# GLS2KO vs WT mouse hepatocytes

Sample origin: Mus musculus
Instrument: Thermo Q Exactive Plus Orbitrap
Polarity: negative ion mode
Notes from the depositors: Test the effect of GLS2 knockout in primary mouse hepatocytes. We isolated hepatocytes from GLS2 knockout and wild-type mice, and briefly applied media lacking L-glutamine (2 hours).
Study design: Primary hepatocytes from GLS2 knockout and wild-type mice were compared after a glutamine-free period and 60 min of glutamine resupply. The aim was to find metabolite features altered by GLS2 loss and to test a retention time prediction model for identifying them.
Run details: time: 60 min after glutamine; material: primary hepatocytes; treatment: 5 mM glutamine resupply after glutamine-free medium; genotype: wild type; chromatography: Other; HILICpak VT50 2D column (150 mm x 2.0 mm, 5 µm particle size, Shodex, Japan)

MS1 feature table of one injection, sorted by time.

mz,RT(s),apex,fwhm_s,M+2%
110.9855,1052,1.5e5,24,-
145.1933,1052,1.4e5,13,-
146.9074,1052,1.3e5,11,-
145.9892,1052,1.2e5,19,-
353.0381,1052,1.0e5,42,-
280.0210,1052,9.5e4,16,-
78.9592,1052,7.4e4,21,-
100.8426,1052,6.9e4,11,-
127.2548,1052,6.6e4,13,-
449.0570,1052,4.5e4,7,-
146.1043,1053,8.8e4,11,-
101.0499,1053,6.9e4,8,-
85.0298,1053,4.4e4,3,-
126.9523,1053,1.6e5,9,-
99.0503,1054,1.6e5,7,-
98.8492,1054,1.2e5,7,-
370.9136,1055,1.3e5,48,-
82.9544,1055,6.6e4,4,-
529.0847,1055,4.9e4,4,-
173.0207,1055,4.8e4,13,-
99.9535,1055,4.5e4,16,-
126.8588,1056,1.7e5,17,-
126.9248,1056,1.6e5,4,-
126.2145,1056,8.8e4,4,-
126.8852,1057,2.5e5,3,-
356.8979,1057,1.9e5,47,-
146.0214,1057,1.4e5,7,-
126.9513,1057,1.1e5,3,-
316.0218,1057,6.0e4,10,-
362.7155,1057,6.0e4,111,-
91.0039,1058,2.2e5,5,-
127.2556,1058,7.8e4,13,-
98.9355,1058,4.9e4,6,-
550.0626,1058,4.4e4,13,-
72.9933,1058,1.7e5,76,-
146.0709,1058,9.2e4,11,-
126.9350,1058,7.4e4,12,-
146.0703,1060,1.0e5,5,-
254.8179,1060,5.4e4,19,-
355.9390,1060,5.3e4,15,-
328.9108,1060,4.4e4,12,-
98.9629,1060,4.4e4,11,-
126.9252,1061,2.1e5,10,-
375.0201,1061,5.0e4,24,-
245.1148,1061,4.7e4,31,-
341.9234,1062,2.3e5,22,-
98.8484,1062,1.0e5,5,-
299.9513,1062,5.0e4,16,-
89.0053,1063,4.3e4,5,-
126.8857,1063,1.5e5,10,-
146.0222,1063,6.0e4,12,-
464.9768,1064,5.6e4,16,-
126.7598,1065,2.0e5,7,-
146.0715,1065,4.1e4,5,-
127.2548,1066,4.4e4,4,-
91.0039,1067,2.8e5,19,-
126.7587,1067,2.7e5,3,-
159.0110,1067,2.4e5,15,-
117.0196,1067,2.2e5,50,-
83.0253,1067,1.6e5,17,-
126.8861,1067,1.2e5,5,-
126.9261,1067,1.0e5,5,-
69.0096,1067,9.2e4,43,-
116.0356,1067,7.7e4,65,-
117.0004,1067,6.7e4,62,-
89.0054,1067,6.0e4,55,-
158.0146,1067,5.1e4,18,-
204.0050,1067,4.5e4,17,-
126.9258,1068,9.0e4,4,-
317.9230,1069,1.2e5,18,-
486.9585,1069,8.3e4,19,-
508.9404,1069,4.2e4,19,-
88.0406,1071,9.2e4,5,-
236.0158,1072,2.8e5,17,-
304.0036,1075,7.5e4,14,-
301.0662,1078,2.2e5,19,-
99.0497,1080,6.7e4,4,-
131.8753,1080,5.6e4,6,-
132.1853,1080,5.2e4,3,-
74.9424,1080,4.3e4,8,-
75.0752,1080,4.2e4,6,-
323.0483,1081,1.2e5,18,-
345.0303,1081,6.9e4,26,-
127.6024,1082,6.8e4,19,-
131.0353,1082,5.9e4,60,-
114.0199,1082,5.7e4,16,-
101.0053,1082,4.2e4,58,-
127.2549,1082,4.1e4,7,-
126.8588,1083,7.0e4,9,-
100.9611,1092,4.2e4,130,-
126.2137,1093,6.4e4,8,-
127.6023,1093,6.3e4,5,-
126.8585,1094,6.6e4,9,-
289.9877,1095,8.7e4,43,-
303.9073,1095,7.6e4,42,-
126.9514,1095,6.3e4,12,-
154.0126,1095,4.7e4,39,-
99.0498,1095,4.6e4,4,-
126.7594,1096,2.1e5,4,-
72.9933,1096,1.1e5,10,-
325.0066,1096,4.3e4,38,-
126.8589,1097,5.6e4,5,-
126.9259,1097,4.5e4,12,-
126.8848,1098,4.6e4,4,-
69.0096,1099,8.3e4,13,-
134.0347,1099,6.4e4,36,-
126.2139,1100,5.3e4,7,-
126.9255,1100,4.8e4,4,-
126.8854,1101,4.6e4,4,-
98.8487,1103,5.0e4,8,-
309.0325,1104,1.8e5,33,-
115.0040,1104,1.3e5,36,-
331.0147,1104,1.2e5,33,-
72.9933,1104,1.1e5,6,-
329.0977,1104,8.2e4,39,-
126.9519,1104,6.5e4,18,-
442.0708,1104,6.3e4,17,-
436.9455,1104,5.7e4,33,-
127.6021,1104,5.5e4,14,-
126.8845,1104,5.2e4,9,-
114.0199,1105,7.3e4,22,-
458.9274,1105,5.0e4,34,-
127.0523,1106,1.7e5,8,-
126.8587,1107,6.6e4,6,-
126.9256,1107,5.7e4,12,-
126.5565,1107,4.5e4,8,-
126.8848,1109,5.6e4,11,-
126.8589,1111,5.5e4,5,-
83.0253,1113,1.6e5,21,-
85.0046,1113,1.3e5,37,-
128.9598,1113,1.3e5,48,-
72.9933,1113,9.8e4,14,-
89.0247,1113,9.5e4,72,-
99.0498,1113,7.5e4,3,-
126.2139,1113,6.1e4,19,-
98.8485,1113,5.8e4,4,-
132.1854,1113,4.7e4,4,-
237.9741,1113,4.1e4,41,-
69.0096,1114,8.1e4,12,-
158.0826,1114,7.6e4,288,-
126.8590,1118,5.2e4,10,-
127.0521,1119,2.0e5,4,-
127.6018,1123,4.7e4,4,-
127.0526,1124,8.6e4,4,-
126.8850,1126,4.4e4,15,-
126.8590,1127,5.6e4,4,-
264.8178,1128,9.7e4,75,-
69.0096,1131,7.0e4,10,-
126.8586,1132,7.2e4,10,-
126.8850,1132,6.6e4,10,-
99.0498,1132,4.2e4,9,-
127.6027,1133,5.6e4,14,-
98.8486,1133,4.3e4,13,-
126.9254,1134,6.5e4,11,-
126.2135,1134,5.7e4,8,-
127.0522,1135,1.4e5,4,-
83.0253,1135,1.4e5,25,-
316.9489,1135,1.1e5,64,-
170.0439,1135,7.3e4,156,-
127.6021,1135,5.4e4,4,-
126.9514,1141,5.2e4,6,-
126.5566,1141,4.6e4,6,-
126.8849,1142,6.5e4,11,-
126.9260,1142,4.5e4,4,-
126.7599,1144,1.4e5,4,-
102.9571,1144,4.9e4,69,-
248.9610,1147,1.8e5,77,-
142.9965,1147,1.6e5,59,-
310.0529,1147,7.5e4,77,-
262.8804,1147,7.4e4,67,-
126.9523,1147,6.5e4,8,-
126.8586,1147,6.2e4,20,-
126.0312,1147,5.3e4,80,-
128.9598,1148,1.4e5,63,-
83.0253,1148,1.3e5,5,-
180.9735,1148,1.1e5,69,-
89.0247,1148,8.8e4,41,-
69.0096,1148,7.7e4,12,-
288.6203,1149,4.6e4,23,-
126.8851,1151,6.6e4,5,-
126.7597,1152,7.3e4,8,-
126.8591,1153,5.6e4,4,-
126.8842,1155,4.7e4,5,-
83.0253,1159,1.4e5,12,-
69.0096,1159,8.1e4,20,-
113.9893,1159,7.1e4,112,-
126.2135,1159,6.2e4,15,-
127.6028,1159,6.0e4,19,-
98.8489,1159,4.1e4,7,-
126.8848,1160,8.9e4,5,-
126.9518,1160,6.7e4,9,-
250.8409,1164,2.5e5,147,-
83.0253,1164,1.3e5,9,-
126.5567,1164,4.5e4,20,-
126.7598,1166,2.5e5,4,-
127.0522,1166,2.3e5,5,-
127.0516,1168,8.5e4,7,-
126.9257,1169,6.9e4,22,-
224.9036,1171,1.8e5,88,-
126.8850,1173,7.2e4,12,-
